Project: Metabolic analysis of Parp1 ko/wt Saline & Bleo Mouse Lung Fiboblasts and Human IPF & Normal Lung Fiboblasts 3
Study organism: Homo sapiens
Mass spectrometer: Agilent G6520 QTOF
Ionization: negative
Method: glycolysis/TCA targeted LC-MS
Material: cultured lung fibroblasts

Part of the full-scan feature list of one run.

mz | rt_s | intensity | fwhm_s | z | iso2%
720.059 | 904 | 2.6e3 | 17 | - | -
218.034 | 929 | 2.4e3 | 26 | - | -
168.041 | 931 | 8.5e3 | 19 | - | -
242.079 | 931 | 3.2e3 | 24 | - | -
249.034 | 932 | 2.4e3 | 20 | - | -
247.040 | 933 | 5.3e3 | 88 | - | -
232.924 | 956 | 5.5e3 | 82 | - | -
197.969 | 964 | 2.7e3 | 15 | - | -
288.119 | 965 | 8.1e3 | 13 | 1 | -
274.102 | 966 | 3.3e3 | 14 | 1 | -
78.959 | 966 | 3.0e3 | 15 | - | -
140.011 | 967 | 2.0e4 | 16 | - | -
304.114 | 972 | 1.1e4 | 13 | 1 | -
249.033 | 973 | 2.5e3 | 19 | - | -
210.931 | 975 | 2.8e3 | 87 | - | -
288.908 | 985 | 1.9e3 | 82 | - | -
208.934 | 987 | 6.0e3 | 77 | 1 | -
249.030 | 987 | 2.1e3 | 8 | - | -
286.911 | 988 | 3.7e3 | 82 | 1 | -
143.045 | 1002 | 2.6e3 | 17 | - | -
306.076 | 1003 | 2.3e5 | 17 | 1 | 6
328.057 | 1003 | 1.7e4 | 20 | 1 | 7
272.087 | 1003 | 8.9e3 | 16 | - | -
635.139 | 1003 | 4.7e3 | 13 | 1 | 15
344.031 | 1004 | 4.6e3 | 19 | - | -
309.076 | 1006 | 2.1e3 | 15 | - | -
311.185 | 1009 | 8.0e3 | 14 | 1 | -
295.043 | 1010 | 2.2e3 | 11 | - | -
785.979 | 1014 | 5.9e3 | 5 | 1 | -
151.055 | 1014 | 2.8e3 | 5 | - | -
1031.015 | 1014 | 2.0e3 | 11 | - | -
996.015 | 1015 | 5.5e5 | 5 | 1 | 5
805.986 | 1015 | 3.4e5 | 6 | 1 | 2
119.036 | 1015 | 2.9e5 | 7 | 1 | -
955.972 | 1015 | 2.4e5 | 7 | 1 | 33
1040.039 | 1015 | 1.4e5 | 7 | 1 | 5
982.020 | 1015 | 5.9e4 | 11 | - | -
896.017 | 1015 | 5.6e4 | 5 | 1 | 4
705.991 | 1015 | 5.0e4 | 6 | 1 | 2
880.021 | 1015 | 5.0e4 | 6 | 1 | 5
982.996 | 1015 | 4.7e4 | 8 | 1 | 4
727.993 | 1015 | 4.2e4 | 5 | 1 | 2
966.996 | 1015 | 3.2e4 | 6 | 1 | 4
141.016 | 1015 | 2.0e4 | 8 | 1 | -
855.977 | 1015 | 1.6e4 | 6 | 1 | 34
965.999 | 1015 | 1.5e4 | 12 | - | -
827.986 | 1015 | 1.4e4 | 5 | 1 | -
1176.235 | 1015 | 9.7e3 | 5 | 1 | -
691.974 | 1015 | 8.5e3 | 5 | - | -
581.957 | 1015 | 7.7e3 | 5 | - | -
605.997 | 1015 | 6.9e3 | 6 | 1 | -
1033.986 | 1015 | 6.0e3 | 6 | - | -
59.014 | 1015 | 4.9e3 | 10 | - | -
959.996 | 1015 | 4.7e3 | 6 | 1 | -
978.977 | 1015 | 4.5e3 | 6 | - | -
1062.018 | 1015 | 3.9e3 | 10 | 1 | -
603.958 | 1015 | 3.7e3 | 5 | - | -
1046.008 | 1015 | 3.6e3 | 5 | - | -
796.021 | 1015 | 3.5e3 | 5 | - | -
357.930 | 1015 | 2.9e3 | 7 | - | -
940.007 | 1015 | 2.9e3 | 6 | 1 | -
481.963 | 1015 | 2.7e3 | 5 | - | -
882.999 | 1015 | 2.7e3 | 4 | 1 | -
693.972 | 1015 | 2.7e3 | 8 | - | -
256.236 | 1015 | 2.6e3 | 34 | - | -
242.175 | 1015 | 2.4e3 | 4 | - | -
976.003 | 1015 | 2.4e3 | 5 | 1 | -
305.022 | 1015 | 2.4e3 | 8 | - | -
867.000 | 1015 | 2.4e3 | 5 | 1 | -
780.024 | 1015 | 2.3e3 | 8 | - | -
1174.215 | 1015 | 2.3e3 | 5 | 1 | -
387.022 | 1015 | 2.2e3 | 9 | - | -
427.013 | 1015 | 2.1e3 | 5 | - | -
1005.972 | 1015 | 2.1e3 | 7 | - | -
253.215 | 1015 | 2.0e3 | 7 | - | -
281.245 | 1015 | 2.0e3 | 8 | - | -
1008.003 | 1015 | 1.9e3 | 6 | - | -
908.052 | 1016 | 2.5e3 | 11 | 1 | -
223.019 | 1016 | 2.0e3 | 5 | - | -
154.946 | 1017 | 2.6e3 | 114 | - | -
217.082 | 1019 | 3.0e3 | 16 | - | -
328.113 | 1020 | 4.8e4 | 13 | 1 | 3
203.067 | 1020 | 2.3e3 | 14 | - | -
189.051 | 1021 | 3.1e3 | 11 | - | -
526.163 | 1022 | 1.6e4 | 13 | 1 | 10
188.056 | 1024 | 3.5e3 | 12 | - | -
261.070 | 1024 | 3.2e3 | 14 | 1 | -
1040.037 | 1025 | 9.6e4 | 4 | 1 | 5
997.011 | 1025 | 3.0e4 | 5 | - | -
983.005 | 1025 | 1.4e4 | 10 | - | -
896.016 | 1025 | 8.4e3 | 4 | 1 | -
210.027 | 1025 | 5.7e3 | 13 | - | -
309.106 | 1026 | 3.3e3 | 11 | - | -
247.041 | 1026 | 1.9e3 | 13 | - | -
307.110 | 1027 | 2.5e4 | 14 | - | -
174.041 | 1027 | 3.9e3 | 10 | - | -
218.067 | 1027 | 2.4e3 | 11 | - | -
211.004 | 1027 | 2.0e3 | 13 | - | -
229.134 | 1029 | 4.6e3 | 13 | 1 | -
289.101 | 1030 | 4.8e3 | 14 | 1 | -
187.096 | 1031 | 2.7e3 | 14 | - | -
173.080 | 1032 | 2.0e3 | 10 | - | -
147.029 | 1033 | 2.0e3 | 17 | - | -
145.051 | 1033 | 1.9e3 | 12 | - | -
117.018 | 1035 | 3.7e3 | 13 | - | -
71.014 | 1036 | 2.6e3 | 17 | - | -
613.138 | 1036 | 2.2e3 | 15 | 1 | -
133.013 | 1037 | 5.0e4 | 15 | 1 | -
115.003 | 1038 | 1.1e4 | 16 | 1 | -
154.949 | 1041 | 3.0e3 | 15 | - | -
236.987 | 1042 | 4.6e3 | 19 | 1 | -
138.977 | 1043 | 4.0e3 | 12 | - | -
229.011 | 1044 | 2.6e4 | 14 | 1 | 3
314.964 | 1044 | 2.4e3 | 11 | 1 | -
112.040 | 1044 | 2.2e3 | 17 | - | -
459.030 | 1045 | 3.1e3 | 8 | - | -
96.968 | 1046 | 6.6e3 | 22 | - | -
171.006 | 1046 | 6.1e3 | 14 | - | -
306.990 | 1046 | 2.1e3 | 11 | - | -
289.032 | 1047 | 4.0e3 | 18 | 1 | -
265.042 | 1048 | 1.6e4 | 17 | - | -
326.978 | 1049 | 7.1e3 | 9 | - | -
171.066 | 1049 | 4.5e3 | 16 | 1 | -
353.048 | 1050 | 4.1e4 | 18 | 1 | 9
259.022 | 1050 | 2.0e4 | 19 | - | -
356.988 | 1050 | 3.9e3 | 12 | 1 | 11
363.010 | 1050 | 3.3e3 | 9 | - | -
174.940 | 1052 | 3.5e3 | 6 | - | -
302.532 | 1054 | 2.1e3 | 13 | - | -
252.914 | 1056 | 3.5e3 | 13 | - | -
606.072 | 1057 | 3.9e4 | 17 | 1 | 7
322.043 | 1057 | 5.5e3 | 16 | - | -
628.054 | 1057 | 3.3e3 | 19 | - | -
565.045 | 1059 | 2.2e4 | 15 | 1 | 6
288.948 | 1059 | 3.2e3 | 9 | - | -
587.031 | 1060 | 2.0e3 | 9 | 1 | -
664.115 | 1061 | 6.1e3 | 13 | 1 | 7
425.078 | 1061 | 2.8e3 | 15 | - | -
587.027 | 1061 | 2.2e3 | 13 | 1 | -
241.144 | 1063 | 3.6e3 | 19 | - | -
255.113 | 1064 | 4.0e3 | 16 | - | -
333.090 | 1064 | 3.8e3 | 13 | 1 | -
404.016 | 1065 | 2.4e3 | 14 | - | -
346.054 | 1066 | 4.4e4 | 15 | 1 | -
404.011 | 1067 | 2.1e3 | 13 | - | -
247.040 | 1068 | 2.0e3 | 23 | - | -
165.018 | 1070 | 5.0e3 | 16 | 1 | -
121.029 | 1070 | 4.6e3 | 16 | 1 | -
323.027 | 1071 | 2.4e4 | 16 | 1 | 4
232.923 | 1071 | 2.6e3 | 18 | - | -
216.998 | 1074 | 3.4e3 | 14 | - | -
112.937 | 1076 | 3.2e3 | 10 | - | -
234.915 | 1083 | 2.6e3 | 9 | - | -
312.895 | 1083 | 2.0e3 | 13 | - | -
174.947 | 1084 | 1.0e4 | 18 | - | -
234.912 | 1084 | 2.4e3 | 13 | - | -
216.928 | 1084 | 1.9e3 | 13 | - | -
286.911 | 1094 | 3.1e3 | 61 | - | -
210.930 | 1096 | 2.5e3 | 30 | - | -
134.893 | 1107 | 1.4e4 | 20 | - | -
194.905 | 1107 | 1.1e4 | 22 | - | -
611.143 | 1107 | 7.6e3 | 17 | 1 | 17
272.882 | 1107 | 2.8e3 | 23 | - | -
116.927 | 1107 | 2.2e3 | 21 | - | -
136.890 | 1111 | 5.5e3 | 20 | - | -
362.049 | 1118 | 8.6e3 | 17 | - | -
457.155 | 1123 | 1.7e4 | 17 | 1 | 5
247.041 | 1126 | 3.6e3 | 59 | - | -
249.032 | 1126 | 2.0e3 | 8 | - | -
217.002 | 1131 | 3.6e3 | 99 | - | -
261.066 | 1131 | 2.0e3 | 15 | - | -
210.929 | 1135 | 3.0e3 | 35 | - | -
232.923 | 1136 | 5.2e3 | 60 | - | -
347.038 | 1137 | 8.4e3 | 17 | - | -
805.985 | 1140 | 1.6e5 | 12 | 1 | 2
996.012 | 1140 | 1.2e5 | 4 | 1 | 4
1040.039 | 1140 | 1.1e5 | 4 | 1 | 5
880.021 | 1140 | 3.0e4 | 19 | - | -
727.994 | 1140 | 8.0e3 | 4 | 1 | -
896.017 | 1140 | 7.0e3 | 4 | 1 | -
261.061 | 1140 | 5.3e3 | 5 | - | -
827.987 | 1140 | 3.3e3 | 4 | 1 | -
606.000 | 1140 | 2.9e3 | 29 | - | -
983.994 | 1140 | 2.8e3 | 12 | - | -
967.998 | 1140 | 2.6e3 | 24 | 1 | -
343.073 | 1140 | 2.5e3 | 15 | - | -
959.985 | 1140 | 2.4e3 | 30 | - | -
208.933 | 1142 | 5.6e3 | 62 | - | -
132.867 | 1145 | 3.6e3 | 105 | - | -
275.016 | 1151 | 1.0e4 | 18 | - | -
293.995 | 1154 | 2.0e3 | 26 | - | -
301.013 | 1155 | 4.0e3 | 25 | - | -
116.025 | 1156 | 5.5e3 | 21 | - | -
197.039 | 1158 | 4.9e4 | 20 | - | -
294.992 | 1158 | 7.7e3 | 24 | 1 | 9
111.008 | 1158 | 4.8e3 | 20 | 1 | -
191.019 | 1159 | 8.8e4 | 20 | 1 | -
134.865 | 1165 | 4.2e3 | 86 | - | -
129.019 | 1165 | 3.6e3 | 27 | - | -
184.984 | 1167 | 5.4e3 | 16 | - | -
173.004 | 1168 | 3.2e3 | 29 | - | -
579.024 | 1170 | 5.5e3 | 18 | 1 | -
402.008 | 1180 | 4.0e3 | 17 | - | -
448.002 | 1201 | 2.1e3 | 19 | 1 | -
402.993 | 1202 | 9.6e3 | 18 | - | -
441.038 | 1202 | 3.7e3 | 18 | - | -
426.020 | 1203 | 3.4e4 | 19 | 1 | 4
463.976 | 1203 | 4.9e3 | 19 | 1 | -
805.985 | 1204 | 2.4e5 | 6 | 1 | 2
119.036 | 1204 | 2.1e5 | 6 | 1 | -
1040.038 | 1204 | 1.3e5 | 6 | 1 | 5
705.990 | 1204 | 2.7e4 | 6 | 1 | 3
966.995 | 1204 | 1.7e4 | 6 | 1 | -
727.991 | 1204 | 1.1e4 | 6 | 1 | -
896.016 | 1204 | 9.5e3 | 6 | 1 | -
855.976 | 1204 | 9.5e3 | 10 | 1 | 26
261.061 | 1204 | 6.0e3 | 5 | - | -
959.999 | 1204 | 4.8e3 | 5 | - | -
387.023 | 1204 | 3.3e3 | 6 | - | -
1176.233 | 1204 | 3.1e3 | 7 | - | -
785.977 | 1204 | 3.0e3 | 11 | - | -
305.021 | 1204 | 2.9e3 | 12 | - | -
151.054 | 1204 | 2.7e3 | 7 | - | -
581.955 | 1204 | 2.2e3 | 6 | - | -
551.028 | 1204 | 2.1e3 | 13 | - | -
469.026 | 1204 | 1.9e3 | 13 | - | -
980.016 | 1205 | 1.5e6 | 22 | 1 | 4
996.010 | 1205 | 1.6e5 | 6 | 1 | 3
880.021 | 1205 | 4.6e4 | 6 | 1 | 4
141.016 | 1205 | 1.5e4 | 13 | 1 | -
1030.011 | 1205 | 9.0e3 | 15 | 1 | -
691.976 | 1205 | 5.3e3 | 6 | - | -
1062.017 | 1205 | 5.3e3 | 10 | 1 | -
605.996 | 1205 | 4.2e3 | 6 | - | -
983.997 | 1205 | 3.8e3 | 6 | - | -
827.985 | 1205 | 3.8e3 | 6 | 1 | -
908.051 | 1205 | 3.4e3 | 16 | 1 | -
978.976 | 1205 | 2.8e3 | 6 | - | -
1033.986 | 1205 | 2.8e3 | 15 | 1 | -
940.005 | 1205 | 2.3e3 | 6 | - | -
440.130 | 1212 | 2.8e3 | 21 | 1 | -
302.050 | 1230 | 5.6e3 | 19 | - | -
119.035 | 1231 | 1.7e5 | 5 | - | -
996.011 | 1231 | 1.7e5 | 4 | 1 | 4
805.984 | 1231 | 1.7e5 | 4 | 1 | 3
1040.038 | 1231 | 8.9e4 | 4 | 1 | 5
983.004 | 1231 | 2.0e4 | 4 | - | -
966.996 | 1231 | 1.6e4 | 4 | - | -
727.992 | 1231 | 1.2e4 | 4 | 1 | -
896.016 | 1231 | 1.2e4 | 4 | 1 | -
1176.237 | 1231 | 4.2e3 | 4 | 1 | -
827.984 | 1231 | 3.9e3 | 4 | 1 | -
261.061 | 1231 | 3.5e3 | 4 | - | -
978.975 | 1231 | 2.8e3 | 4 | - | -
305.021 | 1231 | 2.4e3 | 9 | - | -
387.022 | 1231 | 2.1e3 | 6 | - | -
581.956 | 1231 | 2.0e3 | 4 | - | -
785.974 | 1231 | 1.9e3 | 6 | - | -
320.061 | 1232 | 9.9e3 | 20 | 1 | -
360.969 | 1233 | 2.8e3 | 20 | - | -
338.987 | 1234 | 2.5e4 | 19 | 1 | -
376.943 | 1235 | 5.9e3 | 20 | 1 | -
805.985 | 1242 | 1.9e5 | 6 | 1 | 3
996.011 | 1242 | 1.5e5 | 7 | 1 | 4
1040.037 | 1242 | 8.8e4 | 6 | 1 | 5
727.992 | 1242 | 9.7e3 | 7 | - | -
896.016 | 1242 | 9.6e3 | 6 | - | -
691.975 | 1242 | 4.2e3 | 7 | 1 | -
827.985 | 1242 | 4.1e3 | 6 | - | -
1176.235 | 1242 | 3.9e3 | 7 | - | -
984.001 | 1242 | 3.5e3 | 7 | - | -
387.022 | 1242 | 2.6e3 | 7 | - | -
785.979 | 1242 | 2.6e3 | 12 | - | -
288.908 | 1243 | 1.9e3 | 98 | - | -
442.015 | 1247 | 7.0e3 | 19 | - | -
996.011 | 1250 | 2.0e5 | 4 | 1 | 4
1040.037 | 1250 | 7.5e4 | 7 | 1 | 5
983.001 | 1250 | 2.0e4 | 7 | 1 | -
896.015 | 1250 | 1.3e4 | 4 | 1 | -
727.991 | 1250 | 1.2e4 | 4 | 1 | -
1176.234 | 1250 | 4.5e3 | 7 | 1 | -
827.985 | 1250 | 4.4e3 | 4 | - | -
691.977 | 1250 | 3.9e3 | 4 | - | -
581.957 | 1250 | 2.6e3 | 6 | - | -
174.954 | 1257 | 1.9e3 | 71 | - | -
207.069 | 1264 | 3.7e3 | 282 | - | -
288.906 | 1273 | 2.1e3 | 7 | - | -
481.975 | 1275 | 4.8e3 | 20 | - | -
482.959 | 1294 | 1.4e4 | 19 | - | -
402.993 | 1294 | 3.8e3 | 19 | - | -
520.915 | 1297 | 3.1e3 | 19 | - | -
174.956 | 1297 | 2.2e3 | 68 | - | -
173.957 | 1301 | 2.0e3 | 75 | - | -
565.931 | 1301 | 1.9e3 | 19 | - | -
506.989 | 1302 | 6.4e3 | 20 | 1 | -
426.020 | 1304 | 8.3e3 | 21 | 1 | -
306.075 | 1304 | 2.3e3 | 21 | - | -
505.987 | 1305 | 4.6e4 | 21 | - | -
543.942 | 1306 | 1.1e4 | 20 | - | -
527.966 | 1306 | 3.9e3 | 21 | - | -
283.263 | 1310 | 3.1e3 | 282 | - | -
288.908 | 1329 | 2.3e3 | 24 | - | -
210.930 | 1333 | 4.3e3 | 430 | - | -
232.924 | 1335 | 8.5e3 | 453 | - | -
286.911 | 1337 | 4.4e3 | 296 | - | -
442.015 | 1352 | 2.0e3 | 21 | - | -
521.981 | 1357 | 7.4e3 | 23 | 1 | 6
288.909 | 1358 | 2.0e3 | 37 | - | -
288.909 | 1367 | 2.0e3 | 125 | - | -
174.956 | 1437 | 2.5e3 | 101 | - | -
330.916 | 1438 | 2.5e3 | 136 | - | -
330.917 | 1452 | 2.9e3 | 52 | - | -
173.957 | 1488 | 3.2e3 | 311 | - | -
136.936 | 1488 | 2.9e3 | 330 | - | -
288.907 | 1489 | 1.9e3 | 11 | - | -
207.069 | 1491 | 4.3e3 | 229 | - | -
283.265 | 1495 | 2.6e3 | 11 | - | -
312.908 | 1500 | 2.2e3 | 10 | - | -
330.916 | 1508 | 2.2e3 | 15 | - | -
258.920 | 1515 | 5.2e3 | 302 | - | -
288.908 | 1547 | 1.9e3 | 94 | - | -
330.917 | 1551 | 2.9e3 | 92 | - | -
312.907 | 1554 | 2.9e3 | 278 | - | -
336.897 | 1555 | 3.1e3 | 281 | - | -
210.932 | 1578 | 3.9e3 | 17 | - | -
208.934 | 1584 | 9.1e3 | 459 | - | -
210.931 | 1607 | 3.2e3 | 12 | - | -
154.946 | 1610 | 1.1e4 | 386 | 1 | -
174.955 | 1612 | 2.8e3 | 199 | - | -
249.037 | 1614 | 1.9e3 | 44 | - | -
172.957 | 1615 | 2.4e4 | 403 | - | -
258.922 | 1615 | 1.9e3 | 7 | - | -
249.039 | 1631 | 2.0e3 | 7 | - | -
235.180 | 1638 | 2.8e3 | 54 | - | -
311.168 | 1639 | 3.3e3 | 115 | 1 | -
256.236 | 1640 | 5.1e3 | 120 | 1 | -
293.177 | 1641 | 2.3e3 | 122 | - | -
283.263 | 1643 | 4.2e3 | 50 | - | -
258.920 | 1683 | 2.2e3 | 94 | - | -
217.002 | 1684 | 3.4e3 | 71 | - | -
128.034 | 1687 | 2.0e3 | 137 | - | -
1042.040 | 1698 | 2.0e3 | 29 | 1 | -
261.057 | 1707 | 2.4e3 | 96 | 1 | -
286.911 | 1709 | 2.4e3 | 34 | - | -
241.217 | 1720 | 2.0e3 | 125 | - | -
210.931 | 1723 | 3.5e3 | 173 | - | -
258.921 | 1771 | 1.9e3 | 32 | - | -
261.057 | 1773 | 3.0e3 | 62 | - | -
256.235 | 1781 | 3.5e3 | 122 | - | -
286.910 | 1805 | 2.0e3 | 66 | - | -
176.044 | 1816 | 2.1e3 | 188 | - | -
605.997 | 1822 | 2.0e3 | 180 | - | -
217.002 | 1845 | 3.3e3 | 290 | - | -
285.099 | 1864 | 2.8e3 | 215 | - | -
249.033 | 1874 | 4.4e3 | 274 | - | -
193.053 | 1895 | 2.0e3 | 341 | - | -
1040.038 | 1929 | 1.0e5 | 4 | 1 | 5
806.986 | 1929 | 2.0e4 | 5 | 1 | -
727.992 | 1929 | 1.9e4 | 4 | 1 | -
896.015 | 1929 | 6.6e3 | 5 | 1 | -
581.955 | 1929 | 4.2e3 | 4 | - | -
151.054 | 1929 | 2.8e3 | 3 | - | -
1176.233 | 1929 | 2.0e3 | 5 | 1 | -
285.100 | 1945 | 2.7e3 | 180 | 1 | -
896.016 | 2022 | 8.0e3 | 12 | 1 | -
151.053 | 2022 | 3.4e3 | 4 | - | -
805.985 | 2025 | 1.3e5 | 16 | 1 | 3
1040.038 | 2025 | 1.2e5 | 7 | 1 | -
727.992 | 2025 | 2.3e4 | 7 | - | -
827.985 | 2025 | 6.3e3 | 7 | 1 | -
581.957 | 2025 | 4.8e3 | 8 | - | -
151.055 | 2025 | 3.0e3 | 10 | - | -
1040.039 | 2030 | 9.8e4 | 4 | 1 | 6
1062.017 | 2041 | 2.4e3 | 10 | 1 | -
281.245 | 2043 | 2.8e3 | 9 | - | -
785.980 | 2043 | 2.6e3 | 9 | 1 | -
996.011 | 2044 | 4.8e5 | 6 | 1 | 4
119.036 | 2044 | 4.1e5 | 7 | 1 | -
805.985 | 2044 | 2.5e5 | 7 | 1 | 3
1040.038 | 2044 | 2.0e5 | 7 | 1 | 5
982.991 | 2044 | 4.6e4 | 6 | 1 | 4
966.995 | 2044 | 4.2e4 | 7 | 1 | 4
727.992 | 2044 | 4.0e4 | 6 | 1 | -
705.990 | 2044 | 3.4e4 | 7 | 1 | 3
896.015 | 2044 | 2.7e4 | 6 | 1 | 4
261.060 | 2044 | 1.8e4 | 6 | 1 | -
880.020 | 2044 | 1.8e4 | 9 | 1 | 8
855.976 | 2044 | 1.7e4 | 8 | 1 | 32
827.984 | 2044 | 1.3e4 | 6 | 1 | -
940.000 | 2044 | 1.3e4 | 9 | 1 | -
141.016 | 2044 | 1.2e4 | 11 | 1 | -
151.054 | 2044 | 1.1e4 | 9 | - | -
581.957 | 2044 | 8.7e3 | 6 | - | -
1176.234 | 2044 | 6.7e3 | 6 | 1 | -
1033.985 | 2044 | 5.9e3 | 6 | 1 | -
978.976 | 2044 | 4.8e3 | 6 | - | -
605.996 | 2044 | 4.3e3 | 7 | - | -
959.983 | 2044 | 4.2e3 | 9 | - | -
691.974 | 2044 | 4.0e3 | 8 | 1 | 74
305.247 | 2044 | 3.5e3 | 6 | 1 | -
